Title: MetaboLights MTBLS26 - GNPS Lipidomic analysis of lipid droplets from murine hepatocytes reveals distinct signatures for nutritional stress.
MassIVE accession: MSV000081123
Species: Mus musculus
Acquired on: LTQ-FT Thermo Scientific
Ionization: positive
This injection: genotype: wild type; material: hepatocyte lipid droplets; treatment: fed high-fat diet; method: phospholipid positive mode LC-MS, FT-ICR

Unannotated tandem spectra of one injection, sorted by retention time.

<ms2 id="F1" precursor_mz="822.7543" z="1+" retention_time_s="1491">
<MZ>523.3837 548.7704 549.4203 551.3910 577.4924 805.5848</MZ>
<int>386 60 1000 311 485 49</int>
</ms2>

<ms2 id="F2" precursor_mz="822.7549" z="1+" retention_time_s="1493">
<MZ>523.3173 549.3365 551.4537 577.4180 805.4680</MZ>
<int>258 1000 221 527 84</int>
</ms2>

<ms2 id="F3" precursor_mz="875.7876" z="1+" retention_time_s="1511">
<MZ>575.4462 576.4321 577.4581 578.4661 601.4949 602.5281 603.5129 604.4230 840.5580 857.7018 858.6323</MZ>
<int>533 742 299 383 533 813 171 244 132 136 1000</int>
</ms2>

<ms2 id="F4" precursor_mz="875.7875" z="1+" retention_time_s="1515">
<MZ>575.4421 576.4537 577.4906 578.4560 601.4651 602.4692 603.5327 604.4968 840.6237 857.6105 858.5746</MZ>
<int>457 766 280 413 468 821 161 236 146 98 1000</int>
</ms2>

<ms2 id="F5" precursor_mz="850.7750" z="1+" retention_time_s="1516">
<MZ>549.2813 550.2652 551.3727 552.3588 553.3019 575.2968 576.3561 577.4225 578.4598 579.5331 603.3414 604.3820 605.4794 833.6996</MZ>
<int>173 364 479 177 118 89 530 1000 615 627 60 118 106 175</int>
</ms2>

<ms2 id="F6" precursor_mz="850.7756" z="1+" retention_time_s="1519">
<MZ>519.4082 524.4105 550.4056 551.5711 553.0635 575.4371 576.1774 576.7859 577.4399 578.5375 579.5327 604.2093 604.7665 833.6649</MZ>
<int>43 53 132 502 203 356 531 172 1000 452 266 60 119 316</int>
</ms2>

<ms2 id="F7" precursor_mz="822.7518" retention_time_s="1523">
<MZ>521.3901 523.2828 549.2864 551.5756 577.3480</MZ>
<int>36 323 1000 395 301</int>
</ms2>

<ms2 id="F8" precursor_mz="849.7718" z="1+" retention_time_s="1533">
<MZ>549.4059 550.3812 551.4681 552.4825 575.3799 576.4153 577.4739 578.4588 603.4630 604.4489 831.8032 832.5145</MZ>
<int>314 495 147 175 521 1000 419 677 39 54 49 195</int>
</ms2>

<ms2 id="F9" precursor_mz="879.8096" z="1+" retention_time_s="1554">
<MZ>577.3687 578.5222 579.4304 580.4481 597.6519 599.4399 603.2899 604.4483 605.4729 606.4971 623.5255 862.5814</MZ>
<int>124 604 1000 708 44 32 44 401 534 539 31 421</int>
</ms2>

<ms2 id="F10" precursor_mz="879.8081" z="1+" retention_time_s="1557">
<MZ>577.5336 578.4931 579.4510 580.4296 597.5530 604.3403 605.4051 606.4609 623.3859 862.5929</MZ>
<int>164 472 1000 742 79 241 662 487 55 361</int>
</ms2>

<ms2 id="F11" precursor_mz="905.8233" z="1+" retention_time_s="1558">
<MZ>569.3253 577.2850 577.9045 599.5408 602.3281 603.4653 604.4249 605.4786 606.5008 623.5206 630.5018 631.6455 632.5055 888.7597</MZ>
<int>86 79 37 89 102 106 427 839 1000 72 91 39 220 428</int>
</ms2>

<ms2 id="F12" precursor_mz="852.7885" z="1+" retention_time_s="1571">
<MZ>551.3036 552.3453 553.2754 553.8619 577.4371 578.4474 579.4420 835.2411</MZ>
<int>125 384 302 59 353 875 1000 49</int>
</ms2>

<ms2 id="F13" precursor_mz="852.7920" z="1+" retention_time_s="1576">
<MZ>550.6650 551.3820 552.3609 553.5560 577.4976 578.4687 579.4293 835.6457</MZ>
<int>46 84 476 302 225 988 1000 109</int>
</ms2>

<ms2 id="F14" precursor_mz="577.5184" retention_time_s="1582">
<MZ>135.0986 137.0847 149.0950 151.0614 153.1148 163.1463 165.1846 221.0611 239.0343 247.1988 265.2113 313.3098 321.2914 503.3608</MZ>
<int>113 51 97 65 35 66 69 42 229 258 1000 154 165 132</int>
</ms2>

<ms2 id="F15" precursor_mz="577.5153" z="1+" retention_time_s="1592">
<MZ>135.1405 137.1174 149.1466 151.0866 165.1038 177.0864 191.1631 239.0059 247.1765 265.2057 297.2774 313.2044 321.2335 503.4019</MZ>
<int>116 56 127 84 66 32 31 277 304 1000 45 156 164 145</int>
</ms2>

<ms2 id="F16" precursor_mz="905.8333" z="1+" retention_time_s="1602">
<MZ>576.8835 577.4438 578.5422 603.7520 604.2784 605.5167 606.4894 623.3406 631.4509 632.5991 634.6815 649.4695 870.9111 888.5591</MZ>
<int>130 235 708 111 255 643 1000 180 545 711 99 212 103 405</int>
</ms2>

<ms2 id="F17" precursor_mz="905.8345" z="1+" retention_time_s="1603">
<MZ>577.4185 578.3826 579.3735 603.3739 604.4608 605.4580 606.4873 623.3497 625.5956 631.5432 632.5427 649.4979 651.4834 888.4380</MZ>
<int>389 808 174 244 431 676 1000 640 391 179 858 271 101 439</int>
</ms2>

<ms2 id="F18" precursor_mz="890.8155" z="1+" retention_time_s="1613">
<MZ>313.9970 431.7594 577.4403 591.0136 591.6635 603.2864 603.7999 604.6836 617.5197 631.8026 633.4735 634.2674 872.7409 873.6259</MZ>
<int>318 261 176 1000 958 351 139 127 187 244 445 434 157 127</int>
</ms2>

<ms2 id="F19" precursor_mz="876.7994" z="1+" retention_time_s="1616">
<MZ>577.4145 579.4841 603.4368 859.5342</MZ>
<int>1000 43 559 258</int>
</ms2>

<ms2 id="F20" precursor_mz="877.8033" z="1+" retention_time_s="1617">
<MZ>577.4087 578.4221 602.5630 603.4329 604.4183 859.3535 859.9119 860.6619</MZ>
<int>1000 797 38 520 530 53 99 219</int>
</ms2>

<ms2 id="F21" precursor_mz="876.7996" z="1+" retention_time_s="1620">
<MZ>577.4199 602.4085 603.4201 858.9216 859.6770</MZ>
<int>1000 41 613 67 176</int>
</ms2>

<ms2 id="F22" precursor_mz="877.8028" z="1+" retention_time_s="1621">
<MZ>575.3947 577.4672 578.4640 603.5530 604.4329 621.4460 860.6703</MZ>
<int>71 1000 703 173 927 162 100</int>
</ms2>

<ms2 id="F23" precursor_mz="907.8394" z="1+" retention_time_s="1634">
<MZ>578.4921 579.3087 580.2132 603.3320 604.5356 605.4526 606.4998 607.5281 608.4905 625.4512 632.4771 633.6285 634.6295 890.6987</MZ>
<int>312 393 380 163 221 225 1000 778 711 562 205 704 501 543</int>
</ms2>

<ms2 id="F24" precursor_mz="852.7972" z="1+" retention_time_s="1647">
<MZ>551.4019 552.4712 553.3528 577.3534 578.4913 579.4480 580.4839</MZ>
<int>395 75 91 61 229 1000 32</int>
</ms2>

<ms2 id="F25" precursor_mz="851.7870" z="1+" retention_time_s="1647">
<MZ>551.4909 552.4608 577.4459 578.4238 604.6201 834.7155</MZ>
<int>196 252 501 1000 42 86</int>
</ms2>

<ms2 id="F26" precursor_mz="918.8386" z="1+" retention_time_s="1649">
<MZ>577.3275 591.5718 603.5214 605.6632 614.3685 617.6866 619.6300 631.7333 645.6619 901.5606 902.1308</MZ>
<int>201 555 256 210 100 45 1000 168 495 251 33</int>
</ms2>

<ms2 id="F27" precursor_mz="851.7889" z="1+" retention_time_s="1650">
<MZ>551.2906 552.4672 577.5413 578.4675 834.7416</MZ>
<int>160 388 484 1000 31</int>
</ms2>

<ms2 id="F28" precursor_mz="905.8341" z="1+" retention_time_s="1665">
<MZ>575.5510 577.4424 578.4513 603.5067 604.4020 605.4093 606.5084 623.2020 623.7292 631.3181 631.8513 632.6116 649.2469 888.8049</MZ>
<int>81 342 489 95 390 395 1000 74 179 214 85 390 119 299</int>
</ms2>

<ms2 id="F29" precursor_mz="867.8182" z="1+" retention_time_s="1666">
<MZ>289.0020 511.2328 527.3246 529.3932 555.7155 563.5964 567.2745 573.3141 579.4993 580.5801 593.6873 609.7716 812.0434 849.5005</MZ>
<int>175 97 120 220 334 120 175 114 128 1000 97 97 92 127</int>
</ms2>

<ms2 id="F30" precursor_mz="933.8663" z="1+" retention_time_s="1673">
<MZ>357.2327 578.3497 603.3636 604.4608 606.1823 623.6396 629.4683 633.6145 634.5104 653.4199 659.4476 660.1246 677.5331 795.4958</MZ>
<int>93 1000 46 625 176 246 239 233 523 267 497 116 600 72</int>
</ms2>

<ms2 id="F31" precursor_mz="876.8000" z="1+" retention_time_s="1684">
<MZ>577.4448 603.4492 859.5023</MZ>
<int>1000 576 263</int>
</ms2>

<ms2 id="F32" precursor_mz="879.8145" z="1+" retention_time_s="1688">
<MZ>575.2128 577.4211 578.4461 579.4262 580.4985 597.4319 599.3989 601.4491 603.5909 604.4519 605.4325 606.4793 623.3608 862.4550</MZ>
<int>39 388 848 1000 836 345 116 36 60 143 540 976 179 434</int>
</ms2>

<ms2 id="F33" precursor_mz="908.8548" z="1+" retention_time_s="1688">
<MZ>577.4286 578.4437 579.4705 604.4869 606.5255 607.4495 608.4377 609.5072 624.4341 625.3835 626.5278 634.5153 635.6129 891.4081</MZ>
<int>204 905 1000 301 172 438 550 692 180 655 714 743 604 473</int>
</ms2>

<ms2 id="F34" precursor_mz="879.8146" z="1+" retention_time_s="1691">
<MZ>575.4745 577.3983 578.3784 579.4675 580.3883 597.4922 599.3781 601.5414 604.4024 605.4750 606.4646 623.3630 625.6156 862.4792</MZ>
<int>60 248 801 1000 688 176 145 54 251 463 686 178 43 428</int>
</ms2>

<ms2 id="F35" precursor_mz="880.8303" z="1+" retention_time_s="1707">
<MZ>551.5298 577.1877 578.5082 579.5643 580.5695 598.4291 598.9440 599.5422 600.6475 606.7631 607.5060 624.4548 626.3694 864.3882</MZ>
<int>266 137 303 805 284 559 159 171 235 351 615 1000 295 372</int>
</ms2>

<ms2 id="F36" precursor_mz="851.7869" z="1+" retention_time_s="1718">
<MZ>552.3736 552.8812 577.5455 578.4542 580.4522 834.8337</MZ>
<int>103 46 89 1000 129 96</int>
</ms2>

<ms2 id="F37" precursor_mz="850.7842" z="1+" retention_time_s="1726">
<MZ>551.3804 577.4295 833.4920</MZ>
<int>358 1000 117</int>
</ms2>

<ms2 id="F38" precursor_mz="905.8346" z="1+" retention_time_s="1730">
<MZ>575.5425 577.2687 578.5106 599.8245 601.5790 603.3648 603.8981 604.4951 605.5864 606.3962 623.4824 631.5475 632.6464 888.6730</MZ>
<int>267 315 771 242 212 166 307 872 426 873 440 494 1000 526</int>
</ms2>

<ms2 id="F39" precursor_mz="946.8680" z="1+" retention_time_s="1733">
<MZ>591.2268 603.3797 619.5499 631.5004 633.7811 645.5851 646.6835 647.6319 659.6827 673.4505 929.9116</MZ>
<int>66 423 72 47 41 34 44 1000 91 64 154</int>
</ms2>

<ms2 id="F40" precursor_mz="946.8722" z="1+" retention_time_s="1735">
<MZ>575.5861 577.8583 591.5065 603.5031 617.7474 619.8182 642.7656 647.7071 673.8230</MZ>
<int>212 63 129 482 163 36 74 1000 174</int>
</ms2>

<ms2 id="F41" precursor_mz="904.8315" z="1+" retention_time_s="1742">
<MZ>575.4240 577.4503 603.4750 604.4893 605.4399 607.4940 631.4702 887.5260</MZ>
<int>55 617 411 64 1000 42 628 224</int>
</ms2>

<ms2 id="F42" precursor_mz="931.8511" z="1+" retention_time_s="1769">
<MZ>602.4481 603.3069 603.8706 604.5312 629.6507 630.1937 631.4054 632.4409 633.2861 634.4932 646.5422 649.4734 675.5116 914.5208</MZ>
<int>80 182 326 513 92 106 751 755 147 148 117 92 127 1000</int>
</ms2>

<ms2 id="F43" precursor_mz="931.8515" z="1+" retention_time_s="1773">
<MZ>575.3990 576.5010 601.5129 602.4873 603.4797 604.3838 630.5788 631.4816 632.5599 634.6358 647.6558 657.5338 897.1599 914.6434</MZ>
<int>53 107 60 76 250 443 80 486 1000 116 56 147 62 575</int>
</ms2>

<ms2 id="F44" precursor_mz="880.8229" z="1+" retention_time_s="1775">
<MZ>550.6503 551.5890 553.2700 577.6420 578.5815 579.4922 580.4415 581.5051 605.3787 606.4302 607.6215 863.0496 863.5526</MZ>
<int>31 80 60 93 555 692 465 761 248 616 1000 74 207</int>
</ms2>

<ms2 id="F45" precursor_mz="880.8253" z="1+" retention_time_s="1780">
<MZ>550.4648 577.4333 578.3071 579.4420 580.6687 581.2556 597.6187 598.6826 606.5991 607.5637 612.5999 623.5059 624.6640 863.8253</MZ>
<int>197 217 306 341 168 423 178 267 1000 740 95 128 333 248</int>
</ms2>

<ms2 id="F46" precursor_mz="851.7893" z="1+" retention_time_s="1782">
<MZ>551.2811 552.6543 577.4138 578.5745 595.5648 606.4478</MZ>
<int>200 436 43 1000 587 56</int>
</ms2>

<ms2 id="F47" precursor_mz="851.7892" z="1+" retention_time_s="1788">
<MZ>393.0427 552.5060 577.4199 578.5656 579.5800</MZ>
<int>46 312 46 1000 164</int>
</ms2>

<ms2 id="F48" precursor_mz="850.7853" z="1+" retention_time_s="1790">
<MZ>551.2424 551.8253 577.4053 605.6174 800.4619 833.4581</MZ>
<int>142 57 1000 35 74 160</int>
</ms2>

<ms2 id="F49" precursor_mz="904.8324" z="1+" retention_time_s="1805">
<MZ>575.4986 577.4510 603.4186 605.4591 606.0407 607.6028 631.4500 633.3776 887.5262</MZ>
<int>84 776 509 1000 44 38 726 36 225</int>
</ms2>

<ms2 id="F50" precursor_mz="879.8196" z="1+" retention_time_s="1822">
<MZ>571.7376 575.6364 579.3256 579.8535 580.6268 597.3864 599.5129 606.5619 623.5530 625.6168 862.8182</MZ>
<int>310 31 93 111 186 1000 259 560 838 194 34</int>
</ms2>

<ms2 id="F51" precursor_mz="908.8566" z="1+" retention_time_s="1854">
<MZ>577.4729 578.4194 579.3868 581.3388 605.3075 606.5504 607.5170 608.4999 609.5536 626.5524 633.5422 634.4952 635.4819 891.5065</MZ>
<int>223 815 953 67 75 208 450 630 480 58 180 680 1000 251</int>
</ms2>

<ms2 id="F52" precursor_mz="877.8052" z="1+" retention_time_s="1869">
<MZ>577.4791 578.4418 580.5859 603.5240 604.4409 860.1065 860.6371</MZ>
<int>568 1000 32 333 622 40 231</int>
</ms2>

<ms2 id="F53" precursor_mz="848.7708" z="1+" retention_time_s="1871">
<MZ>549.3918 551.3894 574.5604 575.3930 576.4080 577.4324 603.4087 831.3314 831.8394</MZ>
<int>512 213 40 1000 40 657 98 94 91</int>
</ms2>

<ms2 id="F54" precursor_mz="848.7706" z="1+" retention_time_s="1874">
<MZ>549.4095 551.3892 575.4182 576.4856 577.4367 603.5729 831.4983</MZ>
<int>556 207 1000 49 688 88 205</int>
</ms2>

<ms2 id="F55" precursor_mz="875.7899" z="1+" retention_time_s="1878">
<MZ>575.3821 576.4732 577.5372 578.5187 601.5568 602.4938 603.5201 604.5248 840.4498 840.9774 858.5341 859.1165</MZ>
<int>343 678 266 391 356 743 200 324 183 91 1000 42</int>
</ms2>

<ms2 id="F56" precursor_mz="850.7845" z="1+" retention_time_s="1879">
<MZ>549.3929 550.3863 551.4036 575.4998 576.4728 577.4621 578.4858 579.5225 833.4298</MZ>
<int>30 46 342 37 134 1000 75 59 121</int>
</ms2>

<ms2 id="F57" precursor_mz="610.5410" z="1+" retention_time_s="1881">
<MZ>221.0300 267.1056 281.0760 311.2534 313.1727 337.3004 339.1371 355.0835 370.9686 542.8450 575.4730 592.3032 592.8987 593.4927</MZ>
<int>53 101 148 32 157 154 79 1000 69 32 251 38 84 45</int>
</ms2>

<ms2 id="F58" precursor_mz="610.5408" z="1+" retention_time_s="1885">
<MZ>221.1297 266.9771 281.0914 311.2331 313.3264 337.1504 339.2802 354.9906 370.9523 575.4884 592.6406 593.2724</MZ>
<int>71 53 91 59 234 91 35 1000 68 254 50 92</int>
</ms2>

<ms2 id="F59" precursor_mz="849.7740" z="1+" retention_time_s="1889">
<MZ>549.3447 550.3835 551.3722 552.5106 575.4864 576.4803 577.4876 578.4570 603.3778 604.2630 832.5660</MZ>
<int>253 576 106 211 443 1000 376 576 36 91 225</int>
</ms2>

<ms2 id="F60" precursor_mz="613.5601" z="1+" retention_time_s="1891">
<MZ>313.2812 314.2760 339.2972 340.3818 354.9487 356.0870 356.9815 358.0867 490.9988 544.8693 546.0020 578.5359 595.8903 596.6201</MZ>
<int>724 642 600 346 158 1000 613 586 181 930 209 892 211 221</int>
</ms2>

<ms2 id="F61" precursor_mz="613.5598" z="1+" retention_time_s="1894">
<MZ>282.0960 313.1020 314.3667 340.3337 342.2302 355.0477 356.1064 357.1199 358.1036 544.7980 545.8433 578.5472 595.4535 596.2961</MZ>
<int>73 241 289 463 72 156 424 699 558 970 192 1000 143 548</int>
</ms2>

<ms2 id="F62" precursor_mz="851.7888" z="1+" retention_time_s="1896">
<MZ>551.3908 552.4148 577.4893 578.4667 580.4971 834.6161</MZ>
<int>197 337 578 1000 37 81</int>
</ms2>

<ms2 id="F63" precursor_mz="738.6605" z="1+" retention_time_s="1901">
<MZ>439.2732 465.3114 467.3027 577.4274 721.3738</MZ>
<int>591 1000 84 716 125</int>
</ms2>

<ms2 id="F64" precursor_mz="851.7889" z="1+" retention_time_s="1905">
<MZ>551.4326 552.4991 577.5534 578.4438 579.4534 580.5366 834.6450</MZ>
<int>182 390 470 1000 39 33 115</int>
</ms2>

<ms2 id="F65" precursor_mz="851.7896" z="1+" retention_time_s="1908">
<MZ>551.4501 552.4263 577.4157 578.4440 834.6784</MZ>
<int>186 353 550 1000 72</int>
</ms2>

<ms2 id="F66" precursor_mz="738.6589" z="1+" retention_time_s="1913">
<MZ>439.2792 464.3768 465.2874 467.3329 577.4550 721.5654</MZ>
<int>577 34 1000 84 726 126</int>
</ms2>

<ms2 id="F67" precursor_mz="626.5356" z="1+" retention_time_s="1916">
<MZ>327.1612 465.3198 465.8491 609.4537</MZ>
<int>235 1000 36 105</int>
</ms2>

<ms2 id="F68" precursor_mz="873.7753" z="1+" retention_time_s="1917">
<MZ>573.2956 574.3964 575.5331 576.4804 578.4407 599.6309 600.4764 602.5992 838.6005 856.6883</MZ>
<int>87 59 146 158 118 81 126 158 87 1000</int>
</ms2>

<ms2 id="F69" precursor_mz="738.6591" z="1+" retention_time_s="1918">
<MZ>439.2510 465.2924 467.3466 577.4130 721.3893</MZ>
<int>532 1000 71 687 88</int>
</ms2>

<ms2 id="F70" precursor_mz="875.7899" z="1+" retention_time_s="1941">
<MZ>575.4629 576.3900 577.4698 578.4283 601.4140 602.4520 603.4728 604.4402 840.6877 857.4546 858.6539</MZ>
<int>414 646 245 363 346 786 74 284 149 41 1000</int>
</ms2>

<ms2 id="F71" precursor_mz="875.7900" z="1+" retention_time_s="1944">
<MZ>575.4230 576.4109 577.4986 578.3750 601.5079 602.5856 603.3963 604.5143 840.5967 858.6949</MZ>
<int>432 674 165 393 384 667 117 230 128 1000</int>
</ms2>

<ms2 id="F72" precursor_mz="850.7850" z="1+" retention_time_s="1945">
<MZ>550.4061 551.3979 575.4736 576.5338 577.4490 578.4441 579.5076 833.5045</MZ>
<int>51 358 40 125 1000 72 64 115</int>
</ms2>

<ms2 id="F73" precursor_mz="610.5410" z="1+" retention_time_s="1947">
<MZ>221.0976 267.0706 281.0755 311.2012 313.2424 339.3237 354.9634 575.4656 592.5707 593.2987</MZ>
<int>62 65 104 60 116 31 1000 95 37 101</int>
</ms2>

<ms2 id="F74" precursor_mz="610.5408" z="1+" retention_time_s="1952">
<MZ>220.9401 267.0226 281.1434 311.2145 313.2846 337.2635 354.9801 371.0011 575.4060 593.3935</MZ>
<int>31 66 49 38 134 73 1000 66 161 98</int>
</ms2>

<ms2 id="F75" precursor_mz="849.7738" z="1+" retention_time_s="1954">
<MZ>549.4531 550.3860 551.4437 552.5278 575.4178 576.4659 577.4550 578.5115 604.4812 832.3854 832.9672</MZ>
<int>268 475 107 209 517 1000 299 643 81 197 39</int>
</ms2>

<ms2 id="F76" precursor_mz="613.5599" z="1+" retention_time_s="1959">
<MZ>283.1009 313.3025 314.2210 339.1948 340.3246 355.0953 356.0675 357.0886 358.0805 367.2931 452.4984 578.5641 595.4296 596.3609</MZ>
<int>121 923 465 410 375 500 197 948 712 128 151 1000 178 628</int>
</ms2>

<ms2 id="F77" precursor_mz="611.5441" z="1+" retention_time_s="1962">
<MZ>221.1465 267.1292 268.0481 281.1085 282.1418 311.3713 313.3007 314.1711 337.4044 355.0082 355.9560 576.5995 593.7567 594.5102</MZ>
<int>72 39 94 47 55 32 47 40 49 548 1000 100 47 34</int>
</ms2>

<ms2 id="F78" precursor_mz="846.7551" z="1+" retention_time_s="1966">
<MZ>547.5161 549.3878 551.4441 573.4279 575.4157 577.5695 601.5339 811.7018 829.5804</MZ>
<int>260 404 49 562 1000 97 111 75 409</int>
</ms2>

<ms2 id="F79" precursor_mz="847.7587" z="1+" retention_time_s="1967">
<MZ>547.6500 548.4112 549.4068 550.3827 573.4921 574.4643 575.4797 576.4110 578.5129 601.3776 602.6382 604.5425 812.6880 830.7479</MZ>
<int>156 182 223 502 317 673 585 1000 107 74 133 66 70 531</int>
</ms2>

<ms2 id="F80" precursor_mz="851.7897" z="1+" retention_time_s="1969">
<MZ>550.5247 551.4282 552.4748 577.4788 578.4794 580.6117 834.5168</MZ>
<int>32 222 279 542 1000 34 75</int>
</ms2>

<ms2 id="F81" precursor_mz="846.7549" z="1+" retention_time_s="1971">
<MZ>313.3133 547.3676 549.3707 573.4016 575.4207 577.4753 601.4266 811.4641 811.9897 829.5831</MZ>
<int>31 316 404 707 1000 111 172 52 31 424</int>
</ms2>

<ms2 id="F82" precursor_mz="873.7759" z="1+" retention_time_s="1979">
<MZ>550.4956 573.5125 574.5524 575.5168 576.5013 578.4730 600.5674 602.3802 838.6627 856.7094</MZ>
<int>32 82 103 107 222 30 185 122 136 1000</int>
</ms2>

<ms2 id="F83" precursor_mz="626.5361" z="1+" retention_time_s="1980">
<MZ>327.1780 464.7018 465.3238 609.4587</MZ>
<int>223 35 1000 102</int>
</ms2>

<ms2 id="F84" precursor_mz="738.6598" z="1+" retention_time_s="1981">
<MZ>439.2777 465.3029 467.4858 549.4330 577.4424 721.3937</MZ>
<int>537 1000 75 42 637 107</int>
</ms2>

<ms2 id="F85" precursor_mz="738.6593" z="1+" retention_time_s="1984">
<MZ>439.2770 465.2996 467.4337 549.4496 577.4282 721.2826</MZ>
<int>558 1000 67 37 648 72</int>
</ms2>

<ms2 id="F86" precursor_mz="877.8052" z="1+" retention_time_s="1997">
<MZ>576.4041 577.4507 578.4609 603.4593 604.4484 859.6077 860.6802</MZ>
<int>32 604 1000 359 597 36 311</int>
</ms2>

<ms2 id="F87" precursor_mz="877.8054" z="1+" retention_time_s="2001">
<MZ>577.4226 578.4427 580.5494 603.4736 604.4391 859.7109 860.5703</MZ>
<int>654 1000 38 420 614 33 271</int>
</ms2>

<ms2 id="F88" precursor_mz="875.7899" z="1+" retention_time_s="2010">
<MZ>263.1712 575.4184 576.3942 577.5576 578.5529 601.4206 602.4601 603.4287 604.4385 840.8157 858.5537 859.1532</MZ>
<int>38 456 896 277 430 327 903 144 343 152 1000 88</int>
</ms2>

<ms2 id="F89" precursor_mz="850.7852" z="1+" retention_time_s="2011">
<MZ>550.3790 551.4393 575.4523 576.4915 577.4340 578.4382 579.4479 833.5167</MZ>
<int>60 411 32 142 1000 84 79 115</int>
</ms2>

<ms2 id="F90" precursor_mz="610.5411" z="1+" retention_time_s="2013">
<MZ>221.1441 267.0571 281.0380 313.1853 337.1443 354.9984 370.9941 575.5189 592.7605 593.3774</MZ>
<int>66 106 138 97 71 1000 65 142 54 55</int>
</ms2>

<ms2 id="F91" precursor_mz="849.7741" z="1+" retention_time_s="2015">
<MZ>549.4346 550.4407 551.4997 552.4470 575.3849 576.3924 577.4693 578.4446 604.4905 832.4573</MZ>
<int>399 527 112 126 539 1000 429 566 65 285</int>
</ms2>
